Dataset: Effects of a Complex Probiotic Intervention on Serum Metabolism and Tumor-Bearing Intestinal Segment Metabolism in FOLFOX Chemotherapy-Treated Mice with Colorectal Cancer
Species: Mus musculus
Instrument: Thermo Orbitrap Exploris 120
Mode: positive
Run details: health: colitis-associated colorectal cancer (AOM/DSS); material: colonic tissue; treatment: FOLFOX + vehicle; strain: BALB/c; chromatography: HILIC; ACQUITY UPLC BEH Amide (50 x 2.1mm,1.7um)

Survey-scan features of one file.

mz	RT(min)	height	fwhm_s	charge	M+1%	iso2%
112.050	2.20	2.3e7	5	1	4	-
266.075	2.20	1.3e7	5	1	10	-
282.049	2.20	9.4e6	4	1	9	7
102.091	2.20	3.4e6	7	-	-	-
260.185	2.21	4.1e7	3	1	14	1
332.243	2.22	1.7e7	3	1	19	-
158.129	2.22	1.1e7	24	1	8	-
402.285	2.22	5.2e6	3	1	26	-
88.112	2.23	4.5e6	16	1	6	-
136.062	2.23	3.7e6	8	-	-	-
160.133	2.24	4.2e6	3	-	-	-
127.098	2.26	4.9e6	3	-	-	-
130.097	2.30	7.2e6	3	1	5	-
204.087	2.30	5.3e6	6	1	8	-
222.097	2.30	3.6e6	6	1	9	-
260.053	2.31	9.1e6	6	1	9	7
102.091	2.31	4.1e6	14	1	6	-
160.076	2.31	3.2e6	3	1	11	-
244.079	2.32	1.5e7	7	1	10	1
104.107	2.32	1.2e7	4	1	5	-
246.169	2.35	1.9e8	4	1	13	1
304.212	2.40	2.1e7	3	1	17	2
190.097	2.40	1.0e7	4	1	11	-
173.071	2.40	6.5e6	4	1	10	-
136.062	2.40	5.0e6	13	1	5	-
526.314	2.41	1.7e7	3	1	26	5
130.097	2.41	3.6e6	6	-	-	-
89.034	2.44	9.1e6	12	1	2	-
563.336	2.46	2.7e7	3	1	32	7
302.196	2.47	8.3e6	3	1	17	-
203.139	2.47	3.9e6	3	1	12	-
166.086	2.48	2.7e8	4	1	10	-
120.081	2.48	3.3e7	3	1	8	-
369.112	2.48	3.2e6	3	1	21	-
322.055	2.49	2.3e7	4	1	10	6
284.099	2.49	1.6e7	3	1	11	1
306.081	2.49	1.4e7	4	1	10	-
152.057	2.49	1.3e7	3	1	6	-
561.320	2.49	1.0e7	3	1	30	-
127.098	2.50	4.7e7	9	1	5	-
485.268	2.50	6.3e6	3	1	26	-
158.165	2.50	4.3e6	20	1	9	-
86.096	2.51	8.6e7	3	1	6	-
232.154	2.52	5.3e8	3	1	12	1
132.102	2.52	4.7e8	3	1	7	-
135.121	2.52	6.8e7	3	1	0	-
188.070	2.52	4.4e7	3	1	11	-
205.097	2.52	3.2e7	3	1	10	-
89.115	2.52	1.3e7	3	1	5	-
175.119	2.52	6.1e6	7	1	7	-
136.124	2.52	4.1e6	4	1	7	-
209.092	2.53	8.6e6	3	1	13	-
537.320	2.53	7.9e6	3	1	29	-
633.357	2.53	4.5e6	3	1	37	-
557.289	2.53	3.2e6	3	1	33	-
118.086	2.54	2.0e7	3	-	-	-
99.092	2.54	5.9e6	9	1	6	-
242.100	2.54	5.5e6	3	-	-	-
220.118	2.55	4.0e7	3	1	9	-
244.177	2.57	2.0e7	3	1	10	-
535.304	2.57	8.6e6	3	1	31	-
176.139	2.57	7.1e6	3	-	-	-
118.086	2.58	4.5e8	3	1	5	-
235.165	2.58	5.2e7	3	1	10	-
127.143	2.58	2.0e7	3	-	-	-
257.147	2.58	2.0e7	3	1	11	-
156.042	2.58	1.4e7	3	1	6	7
140.068	2.58	1.0e7	3	1	5	-
244.221	2.58	5.2e6	3	-	-	-
273.121	2.58	4.3e6	2	-	-	-
221.186	2.60	1.2e8	3	1	10	1
230.242	2.60	6.5e6	3	1	11	-
104.107	2.61	1.1e9	7	1	0	-
105.110	2.61	5.7e7	7	1	2	-
207.207	2.61	1.8e7	3	1	12	-
86.096	2.63	1.6e7	5	-	-	-
183.062	2.64	6.6e6	5	1	7	-
270.202	2.64	4.3e6	6	1	10	-
276.180	2.70	8.1e6	3	1	13	-
150.058	2.72	1.2e8	3	1	5	5
104.053	2.72	4.7e6	3	1	4	4
230.139	2.72	4.2e6	3	1	10	-
430.316	2.72	3.3e6	3	1	32	-
218.138	2.73	3.2e8	3	1	11	1
282.120	2.73	6.1e6	5	1	12	-
175.119	2.73	5.5e6	17	1	6	-
507.273	2.73	5.5e6	3	1	26	-
189.134	2.73	3.3e6	5	1	10	-
140.002	2.75	7.4e6	8	1	4	-
70.065	2.75	3.5e6	3	-	-	-
165.051	2.76	1.1e7	10	1	3	15
181.028	2.76	6.4e6	10	1	7	-
127.098	2.76	5.3e6	8	1	5	-
99.092	2.77	3.2e6	15	1	5	-
139.050	2.78	3.2e7	3	1	6	-
215.139	2.78	5.6e6	3	1	10	-
162.076	2.78	5.3e6	5	1	6	-
428.301	2.78	3.6e6	3	1	25	-
126.022	2.81	2.1e8	3	1	0	4
251.036	2.81	3.5e7	4	1	4	9
501.066	2.81	3.2e7	4	1	13	18
626.080	2.81	2.1e7	3	1	16	23
376.051	2.81	1.1e7	4	1	9	13
751.095	2.81	7.8e6	3	1	19	31
542.289	2.81	5.7e6	3	1	29	-
127.025	2.81	4.7e6	4	-	-	-
876.110	2.81	4.2e6	3	1	31	36
553.315	2.81	4.1e6	3	-	-	-
518.092	2.81	3.5e6	4	1	13	19
143.048	2.81	3.4e6	4	-	-	-
570.321	2.83	3.2e6	3	1	30	-
138.055	2.85	7.8e6	3	1	7	-
70.065	2.85	6.8e6	8	-	-	-
112.087	2.85	6.4e6	9	-	-	-
551.300	2.85	3.2e6	3	1	28	-
118.086	2.87	1.9e8	3	1	0	-
119.089	2.87	1.1e7	3	1	7	-
104.071	2.87	7.2e6	3	1	4	-
481.258	2.87	4.2e6	3	1	25	-
493.130	2.87	3.7e6	3	1	14	12
243.101	2.87	3.3e6	3	1	7	-
140.002	2.88	5.4e6	5	1	5	-
72.081	2.89	3.9e7	3	1	5	-
137.071	2.90	1.6e7	3	1	8	-
479.242	2.90	3.5e6	3	1	27	-
402.285	2.90	3.3e6	3	1	24	-
130.097	2.91	4.8e7	12	1	5	-
182.081	2.91	3.3e7	3	1	10	-
229.154	2.91	2.5e7	3	1	12	-
112.087	2.91	6.9e6	3	1	5	-
158.165	2.91	6.2e6	13	1	9	-
140.002	2.91	5.6e6	5	1	4	-
120.102	2.92	1.1e8	5	1	5	-
102.091	2.92	1.5e7	6	1	5	-
70.065	2.93	7.7e6	3	-	-	-
276.180	2.93	6.9e6	3	-	-	-
145.133	2.93	3.6e6	3	-	-	-
241.155	2.95	2.7e7	3	1	13	-
204.122	2.97	2.4e9	3	1	10	1
116.070	2.97	2.2e8	3	1	6	-
407.239	2.97	5.6e7	3	1	21	-
205.121	2.97	1.1e7	3	-	-	-
226.105	2.97	3.4e6	3	-	-	-
262.165	2.98	9.8e6	5	1	11	-
242.079	3.00	1.4e7	3	1	9	7
191.982	3.00	9.2e6	3	1	6	15
94.929	3.01	4.3e7	5	-	-	-
340.056	3.01	6.9e6	3	1	13	15
136.940	3.04	2.0e8	5	1	2	15
332.894	3.04	1.7e8	4	1	7	29
234.917	3.04	1.6e8	4	1	4	21
430.871	3.04	4.8e7	3	1	10	37
528.848	3.04	3.9e7	3	1	11	41
626.825	3.04	2.1e7	3	1	15	35
372.829	3.04	1.8e7	4	1	4	36
290.883	3.04	1.7e7	4	1	5	28
470.806	3.04	1.3e7	4	1	8	42
666.760	3.04	8.9e6	3	1	15	39
724.802	3.04	7.4e6	3	1	18	55
764.737	3.04	6.1e6	3	1	26	-
628.802	3.04	5.6e6	3	1	14	-
568.783	3.04	5.5e6	3	1	10	41
336.890	3.04	5.3e6	3	1	6	4
486.837	3.04	4.7e6	4	1	11	43
530.826	3.04	3.6e6	4	1	17	42
822.779	3.04	3.2e6	3	-	-	-
862.714	3.04	3.1e6	3	-	-	-
176.875	3.06	1.4e8	7	1	1	22
96.928	3.06	6.4e6	7	-	-	-
84.911	3.06	6.2e6	4	-	-	-
330.819	3.06	5.1e6	5	1	3	36
94.929	3.07	4.2e7	5	-	-	-
102.091	3.07	5.0e6	4	-	-	-
314.787	3.08	8.6e6	6	1	2	33
204.123	3.10	9.3e6	5	1	9	-
286.105	3.10	5.5e6	3	1	11	6
248.148	3.11	5.5e8	3	1	12	1
218.138	3.14	7.5e6	3	1	11	-
123.088	3.15	5.6e6	3	-	-	-
160.200	3.15	4.8e6	3	-	-	-
76.076	3.15	4.1e6	5	1	3	-
85.132	3.16	1.9e8	3	1	3	-
169.257	3.16	9.2e7	3	1	6	-
84.126	3.16	2.5e7	4	1	6	25
168.251	3.16	2.3e7	3	-	-	-
148.042	3.16	7.9e6	3	-	-	-
190.107	3.16	5.3e6	3	1	10	-
85.132	3.18	1.1e8	3	1	5	-
217.118	3.18	5.0e6	3	1	10	-
166.086	3.18	4.5e6	3	1	10	-
148.042	3.19	1.2e7	4	1	5	4
160.097	3.19	6.2e6	6	1	8	-
130.097	3.20	9.3e6	15	-	-	-
245.106	3.20	5.5e6	3	1	10	4
173.103	3.20	3.9e6	7	1	6	-
146.165	3.20	3.4e6	14	1	8	-
176.128	3.23	5.7e7	3	1	9	-
529.294	3.23	5.3e6	3	1	26	-
187.107	3.24	4.0e7	3	1	9	-
126.102	3.24	2.1e7	6	1	6	-
174.087	3.26	1.2e7	8	1	7	-
158.165	3.26	8.7e6	9	1	9	-
182.092	3.28	3.7e6	3	-	-	-
90.055	3.29	5.6e7	3	1	3	-
417.245	3.29	2.9e7	2	1	19	-
175.119	3.29	5.8e6	3	1	6	-
192.123	3.29	4.3e6	3	-	-	-
265.112	3.30	6.5e6	3	1	12	4
321.986	3.31	4.5e6	3	-	-	-
102.091	3.31	3.7e6	10	-	-	-
216.022	3.31	3.5e6	3	-	-	-
250.949	3.32	1.4e7	7	-	-	-
332.952	3.32	1.3e7	6	1	6	-
398.924	3.32	1.2e7	5	-	-	-
298.025	3.32	8.8e6	3	1	9	-
268.998	3.33	2.5e8	4	1	7	1
104.992	3.33	1.8e8	5	1	2	-
176.040	3.33	1.6e8	3	1	4	-
186.995	3.33	1.5e8	5	1	4	1
351.001	3.33	7.4e7	3	1	8	2
433.004	3.33	6.1e7	3	1	11	2
292.959	3.33	4.9e7	5	1	6	1
226.988	3.33	3.4e7	5	1	5	1
374.962	3.33	3.3e7	4	1	8	2
515.007	3.33	3.0e7	3	1	13	3
258.043	3.33	3.0e7	3	1	5	-
340.046	3.33	2.6e7	3	1	8	-
456.965	3.33	2.2e7	3	1	10	3
538.968	3.33	1.9e7	3	1	12	-
597.010	3.33	1.3e7	3	1	18	-
620.972	3.33	1.1e7	3	1	16	-
422.050	3.33	1.1e7	3	-	-	-
480.927	3.33	8.2e6	5	1	8	-
562.930	3.33	6.5e6	3	1	11	-
414.955	3.33	6.5e6	5	1	7	-
496.958	3.33	6.2e6	3	1	25	-
504.053	3.33	6.0e6	2	-	-	-
702.975	3.33	5.8e6	3	1	20	-
446.011	3.33	5.3e6	3	-	-	-
679.013	3.33	5.1e6	3	1	21	-
644.933	3.33	4.8e6	3	1	13	-
540.948	3.33	3.8e6	3	1	12	-
158.030	3.33	3.7e6	3	-	-	-
622.951	3.33	3.7e6	3	-	-	-
516.987	3.33	3.6e6	3	1	12	-
784.978	3.33	3.5e6	3	-	-	-
528.014	3.33	3.4e6	3	-	-	-
578.961	3.33	3.2e6	3	1	34	-
726.936	3.33	3.1e6	3	1	15	-
154.058	3.34	1.8e8	3	1	4	-
136.048	3.34	3.8e7	3	1	5	-
307.110	3.34	2.7e7	3	1	8	-
329.092	3.34	1.3e7	3	-	-	-
285.128	3.34	1.2e7	3	-	-	-
438.179	3.34	9.8e6	3	-	-	-
364.008	3.34	7.7e6	3	1	9	-
416.197	3.34	6.1e6	3	-	-	-
216.033	3.34	5.3e6	4	-	-	-
298.036	3.34	4.9e6	3	-	-	-
460.161	3.34	4.7e6	3	-	-	-
170.032	3.34	4.7e6	3	-	-	-
282.005	3.34	3.9e6	3	-	-	-
321.997	3.34	3.5e6	3	-	-	-
132.077	3.35	1.8e8	3	1	4	-
128.953	3.35	5.0e7	8	-	-	-
263.146	3.35	3.5e7	3	1	8	-
164.029	3.35	4.7e6	3	-	-	-
316.921	3.37	1.1e7	8	1	5	2
210.956	3.37	3.3e6	7	-	-	-
168.946	3.38	6.0e6	11	-	-	-
356.913	3.38	4.2e6	9	-	-	-
422.885	3.38	3.9e6	7	-	-	-
184.094	3.39	1.7e7	3	1	8	-
274.910	3.39	1.6e7	6	1	3	2
234.918	3.39	1.5e7	7	1	3	2
176.128	3.39	3.6e6	3	1	7	-
380.874	3.39	3.4e6	6	-	-	-
162.112	3.40	1.4e9	4	1	8	1
340.882	3.40	7.8e6	6	1	4	3
163.109	3.40	3.8e6	4	-	-	-
103.039	3.40	3.5e6	4	-	-	-
192.123	3.44	2.6e7	11	1	9	1
104.107	3.44	5.5e6	6	-	-	-
144.102	3.45	3.1e6	3	1	8	-
146.092	3.46	7.5e6	5	1	6	2
120.102	3.48	1.6e7	13	-	-	-
117.066	3.49	2.5e7	4	1	4	-
122.076	3.49	8.4e6	3	-	-	-
121.079	3.49	4.8e6	4	-	-	-
90.055	3.50	7.1e6	3	1	3	-
158.165	3.51	8.4e6	33	1	9	-
147.076	3.54	2.8e8	4	1	5	1
130.050	3.54	7.2e7	4	1	5	1
148.042	3.54	3.1e7	4	1	5	5
191.040	3.54	2.1e7	4	1	5	-
229.154	3.54	1.8e7	3	1	11	-
84.044	3.54	1.0e7	2	1	4	-
169.058	3.54	8.5e6	3	1	6	-
359.091	3.54	7.3e6	3	1	11	-
527.142	3.54	4.9e6	2	1	17	-
217.129	3.54	4.4e6	3	1	8	-
87.044	3.55	2.1e7	2	1	4	-
86.060	3.55	1.6e7	2	1	5	-
104.070	3.57	1.0e8	3	1	4	-
110.108	3.58	3.1e7	3	1	4	1
87.044	3.58	2.3e7	3	1	4	-
133.061	3.58	5.3e6	6	1	4	-
318.191	3.58	5.1e6	3	1	20	-
93.082	3.58	4.9e6	3	1	4	-
106.050	3.58	4.3e6	4	1	4	-
92.098	3.58	4.0e6	3	-	-	-
241.154	3.59	1.9e7	3	1	12	1
112.087	3.60	2.2e7	7	1	6	-
146.117	3.62	2.2e8	3	1	8	-
171.088	3.63	3.3e6	4	1	8	8
304.175	3.64	4.1e6	3	1	14	-
176.128	3.64	3.3e6	3	-	-	-
118.086	3.68	6.6e7	3	1	5	-
101.060	3.68	1.4e7	3	1	5	-
100.076	3.68	5.3e6	3	1	4	-
160.133	3.69	6.3e8	3	1	9	-
104.107	3.69	1.2e7	15	-	-	-
221.018	3.69	4.2e6	3	-	-	-
258.109	3.70	7.8e8	3	1	9	1
280.092	3.70	1.6e8	3	1	8	1
537.195	3.70	5.1e7	3	1	17	-
296.066	3.70	3.2e7	3	1	9	7
362.083	3.70	1.1e7	3	1	11	-
515.213	3.70	6.4e6	3	-	-	-
553.169	3.70	4.3e6	3	-	-	-
284.106	3.70	3.1e6	3	1	5	-
248.066	3.71	4.5e6	4	1	10	-
226.084	3.72	3.0e7	4	1	8	-
198.085	3.72	1.5e7	5	1	7	-
248.113	3.72	1.1e7	3	-	-	-
112.087	3.72	6.4e6	9	-	-	-
120.102	3.72	5.3e6	15	-	-	-
176.103	3.73	2.7e7	5	1	6	-
159.076	3.73	9.7e6	5	1	7	-
148.060	3.74	1.8e8	3	1	5	1
154.074	3.74	1.0e8	3	-	-	-
304.161	3.74	2.5e7	3	1	11	-
130.050	3.74	2.5e7	4	1	6	-
84.044	3.74	9.5e6	3	1	5	-
136.064	3.74	8.2e6	3	-	-	-
238.045	3.74	7.4e6	3	1	6	-
216.063	3.74	6.8e6	3	-	-	-
192.024	3.74	6.8e6	4	1	6	-
214.059	3.74	5.5e6	5	1	6	6
102.055	3.74	5.3e6	3	-	-	-
260.027	3.74	4.6e6	3	-	-	-
89.055	3.74	4.3e6	3	-	-	-
153.071	3.74	4.1e6	3	-	-	-
198.038	3.76	3.7e6	4	-	-	-
290.182	3.76	3.5e6	4	1	11	-
170.092	3.76	3.4e6	11	1	7	-
290.160	3.77	9.8e6	3	1	14	-
175.119	3.78	9.5e6	17	1	6	-
175.071	3.78	9.0e6	3	1	6	-
317.193	3.80	9.5e6	3	1	12	-
276.192	3.80	7.5e6	3	1	13	-
262.128	3.80	5.2e6	3	1	11	-
405.209	3.81	1.1e7	3	1	17	2
178.009	3.81	3.2e6	5	1	4	-
242.079	3.86	6.4e6	3	-	-	-
361.183	3.87	6.1e7	3	1	15	2
260.172	3.92	3.1e7	5	1	10	-
245.113	3.92	1.4e7	3	1	11	-
261.144	3.93	3.2e7	3	1	12	1
285.119	3.93	5.1e6	6	-	-	-
213.123	3.94	1.9e7	4	1	11	-
156.077	3.96	1.9e7	17	1	6	-
246.156	3.96	9.4e6	3	1	9	-
231.097	3.97	3.3e6	4	1	10	-
275.135	3.99	3.3e7	3	1	10	-
374.203	3.99	1.2e7	3	1	16	4
229.118	3.99	5.5e6	4	1	11	-
132.077	3.99	4.2e6	19	-	-	-
276.119	4.03	9.3e6	4	1	10	2
258.110	4.03	4.7e6	8	-	-	-
233.113	4.03	4.3e6	3	-	-	-
262.103	4.03	3.3e6	4	1	9	-
147.076	4.05	1.3e7	9	-	-	-
247.129	4.05	6.6e6	3	1	10	-
310.176	4.06	1.1e7	4	1	15	2
363.187	4.06	4.5e6	3	1	14	-
218.150	4.14	3.8e6	4	1	10	-
568.185	4.14	3.4e6	4	1	23	6
158.165	4.18	5.5e6	23	1	9	-
156.077	4.21	2.5e7	24	1	7	-
147.076	4.21	4.1e6	18	-	-	-
304.162	4.25	8.0e6	4	1	11	1
277.103	4.27	1.2e7	3	1	11	2
431.236	4.33	5.2e6	4	1	18	6
291.130	4.35	8.4e6	4	1	10	1
329.193	4.37	5.0e6	6	1	13	-
175.119	4.39	9.6e6	23	1	7	-
427.095	4.40	5.7e6	6	1	15	8
271.152	4.41	5.8e6	3	2	28	-
233.149	4.48	4.8e6	3	1	10	-
